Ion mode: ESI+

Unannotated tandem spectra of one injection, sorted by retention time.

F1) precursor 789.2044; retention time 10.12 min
- major (> 33 %): 789.205
- moderate (8–33 %): 784.867, 785.200, 785.537, 787.213
- minor (≤ 8 %): 124.086, 735.506, 769.528, 785.861, 787.549

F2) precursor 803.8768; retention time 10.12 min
- major (> 33 %): 803.880
- minor (≤ 8 %): 175.132, 315.866, 784.534, 800.099, 800.207, 801.574, 801.883, 802.225, 802.277

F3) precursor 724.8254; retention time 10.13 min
- major (> 33 %): 685.436, 721.159, 721.487, 724.823
- moderate (8–33 %): 686.441, 706.148, 706.810, 720.823, 721.825, 722.158

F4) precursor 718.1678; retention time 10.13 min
- major (> 33 %): 117.091, 247.828, 715.474, 715.810, 716.144
- moderate (8–33 %): 175.135, 214.136, 267.184, 679.464, 716.475

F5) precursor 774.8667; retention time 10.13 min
- major (> 33 %): 754.845, 770.861, 774.864
- moderate (8–33 %): 99.081, 175.133, 706.482, 725.494, 755.177, 755.527, 771.538

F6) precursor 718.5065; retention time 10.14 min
- major (> 33 %): 715.483, 715.816, 716.148, 716.483
- moderate (8–33 %): 99.077, 101.095, 175.131, 267.177, 496.830, 525.854

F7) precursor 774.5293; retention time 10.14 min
- major (> 33 %): 770.528, 770.860, 774.526
- moderate (8–33 %): 423.785, 754.848, 755.176, 755.517, 770.194, 771.201, 772.878

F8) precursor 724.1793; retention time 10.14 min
- major (> 33 %): 685.435, 720.822, 721.159, 721.494, 721.835
- moderate (8–33 %): 686.445, 722.504
- minor (≤ 8 %): 706.157, 706.816, 721.034

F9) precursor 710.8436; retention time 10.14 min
- major (> 33 %): 706.814, 707.151, 707.485
- moderate (8–33 %): 707.823
- minor (≤ 8 %): 445.281, 706.476, 706.971, 707.396, 708.011, 708.474

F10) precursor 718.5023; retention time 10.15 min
- major (> 33 %): 715.480, 715.815, 716.148, 716.484
- moderate (8–33 %): 115.073, 215.145, 380.243, 466.300, 467.311, 663.462

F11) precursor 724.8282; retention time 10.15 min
- major (> 33 %): 685.427, 721.158, 721.490, 721.832, 724.827
- moderate (8–33 %): 686.442, 706.143, 706.480, 720.827, 722.167

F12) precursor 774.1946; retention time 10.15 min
- major (> 33 %): 770.193, 770.524, 774.195
- moderate (8–33 %): 117.093, 721.162, 755.510, 769.849, 770.859, 771.525, 772.539

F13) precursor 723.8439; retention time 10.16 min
- major (> 33 %): 720.821, 721.159, 721.495
- moderate (8–33 %): 685.441, 686.438, 706.148, 720.884, 721.832, 722.157, 722.211

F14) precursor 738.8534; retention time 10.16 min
- major (> 33 %): 233.176, 735.497, 735.831, 736.162, 736.839, 737.245
- moderate (8–33 %): 481.316, 736.489, 736.978, 738.844

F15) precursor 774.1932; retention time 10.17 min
- major (> 33 %): 770.189, 770.521, 774.194
- moderate (8–33 %): 175.132, 720.816, 740.177, 754.852, 755.524, 769.859, 770.862

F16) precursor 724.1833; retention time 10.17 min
- major (> 33 %): 720.826, 721.161, 721.493
- moderate (8–33 %): 117.090, 215.152, 685.432, 686.438, 706.490, 721.826, 722.223

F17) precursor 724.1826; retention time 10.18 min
- major (> 33 %): 685.434, 720.826, 721.157, 721.494
- moderate (8–33 %): 686.444, 706.485, 721.825, 721.976, 722.160, 722.488

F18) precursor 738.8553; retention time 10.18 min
- major (> 33 %): 679.456, 735.490, 735.839, 738.859
- moderate (8–33 %): 447.297, 563.362, 736.627, 736.737, 736.814, 737.005

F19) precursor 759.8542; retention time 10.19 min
- major (> 33 %): 706.155, 706.818, 755.850, 756.033, 756.181, 759.847
- moderate (8–33 %): 740.173, 740.837, 755.530, 756.528

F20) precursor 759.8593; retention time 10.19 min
- major (> 33 %): 740.174, 755.850, 756.180, 756.519, 759.853
- moderate (8–33 %): 706.478, 707.149, 740.514, 740.832, 741.175

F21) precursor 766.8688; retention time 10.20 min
- major (> 33 %): 101.070, 706.813, 740.499, 740.837, 764.178, 764.517, 764.852
- moderate (8–33 %): 371.244, 621.420, 765.153

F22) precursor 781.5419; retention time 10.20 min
- major (> 33 %): 725.501, 725.830, 779.522
- moderate (8–33 %): 726.166, 726.491, 726.834, 740.848, 755.210, 777.555, 778.863

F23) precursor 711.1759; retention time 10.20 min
- major (> 33 %): 707.157, 707.482, 707.816
- moderate (8–33 %): 117.090, 195.809, 206.143, 233.169, 706.821, 708.500, 709.478

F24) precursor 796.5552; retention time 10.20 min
- major (> 33 %): 740.168, 740.505, 740.836, 741.159, 793.869, 794.197
- moderate (8–33 %): 739.495, 774.542, 793.522, 794.544

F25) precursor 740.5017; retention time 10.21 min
- major (> 33 %): 740.506
- minor (≤ 8 %): 117.091, 247.826, 305.872, 491.317, 679.454, 736.733, 737.500, 738.515, 738.854

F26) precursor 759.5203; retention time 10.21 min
- major (> 33 %): 755.522, 755.854, 756.180, 759.518
- moderate (8–33 %): 706.483, 706.813, 740.162, 741.181, 755.180, 756.039

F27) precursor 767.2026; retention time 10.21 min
- major (> 33 %): 101.069, 115.076, 725.489, 726.171, 737.506, 740.512, 764.180, 764.519, 764.842, 765.520

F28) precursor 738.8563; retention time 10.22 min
- major (> 33 %): 99.080, 137.104, 175.133, 733.185, 735.170, 735.505, 735.830, 736.728, 737.234, 738.853

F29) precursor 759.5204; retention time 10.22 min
- major (> 33 %): 755.516, 755.851, 756.184, 759.517
- moderate (8–33 %): 706.140, 740.167, 740.506, 740.844, 755.183, 756.537

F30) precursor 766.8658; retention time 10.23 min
- major (> 33 %): 740.499, 740.838, 763.513, 764.512, 765.176
- moderate (8–33 %): 87.045, 235.157, 306.219, 634.954, 744.520
